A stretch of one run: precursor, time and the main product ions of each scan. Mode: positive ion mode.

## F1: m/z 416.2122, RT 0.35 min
399.164  999
381.148  501
301.100  463
381.113  451
103.033  353
399.118  330
255.098  329
235.106  265
363.101  252
398.143  243
139.030  242
184.062  241
353.158  239
399.223  239

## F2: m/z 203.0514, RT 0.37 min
203.053  999
120.967  837
104.994  74
101.008  61
142.940  38

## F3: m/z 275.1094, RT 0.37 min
275.110  999
135.003  46
171.066  39
215.094  36
193.043  20
192.960  19
231.086  14
257.078  11
187.059  9
187.117  9
234.082  8
217.081  8
192.984  7
193.000  7

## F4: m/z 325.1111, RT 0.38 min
325.108  999
161.019  281
243.019  142
307.097  105
265.048  101
243.099  88
166.939  81
160.903  62
265.083  44
307.134  43
264.981  36
180.896  36
160.036  31
267.143  29

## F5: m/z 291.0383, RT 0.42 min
291.040  999
209.018  125
184.089  51
231.070  46
203.100  43
231.090  34
217.110  33
193.035  31
255.141  24
62.986  24
209.006  22
105.024  15
59.065  12
209.057  11

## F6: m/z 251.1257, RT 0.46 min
209.117  999
191.105  394
149.024  378
153.052  250
59.052  161
233.162  145
139.037  127
191.070  122
205.125  118
175.133  117
121.032  84
117.067  82
149.098  62
129.075  58

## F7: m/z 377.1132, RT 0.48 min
377.115  999
256.963  500
359.176  287
274.973  138
360.161  109
192.110  108
359.209  103
324.217  98
316.988  97
360.129  80
335.176  77
317.101  75
209.112  70
342.189  67

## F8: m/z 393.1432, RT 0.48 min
393.145  999
375.159  116
375.201  55
213.094  50
149.025  49
333.138  47
147.043  45
280.052  43
369.328  33
357.181  32
351.150  32
337.021  31
331.037  31
172.968  30

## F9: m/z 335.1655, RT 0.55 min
335.162  999
282.054  347
317.158  259
300.063  177
147.045  151
145.065  117
256.970  108
291.251  104
217.081  70
149.023  61
203.072  58
274.126  55
201.088  55
187.115  53

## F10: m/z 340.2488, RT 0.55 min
323.128  999
305.153  433
323.163  414
340.249  290
147.043  235
305.118  180
161.096  102
203.069  88
281.160  70
263.141  52
287.106  49
133.063  47
305.209  44

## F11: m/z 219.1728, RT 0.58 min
98.976  999
219.174  800
109.103  247
203.143  241
158.997  198
159.034  192
177.012  132
145.124  124
127.111  119
116.984  88
177.044  68
67.058  60
117.072  49
56.967  47

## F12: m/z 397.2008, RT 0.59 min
397.197  999
119.085  874
380.179  197
380.211  142
344.177  125
216.947  107
150.028  96
362.189  85
91.059  64
149.024  55
263.132  55
256.967  54
199.116  48
277.106  47

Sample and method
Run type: pooled QC
Project: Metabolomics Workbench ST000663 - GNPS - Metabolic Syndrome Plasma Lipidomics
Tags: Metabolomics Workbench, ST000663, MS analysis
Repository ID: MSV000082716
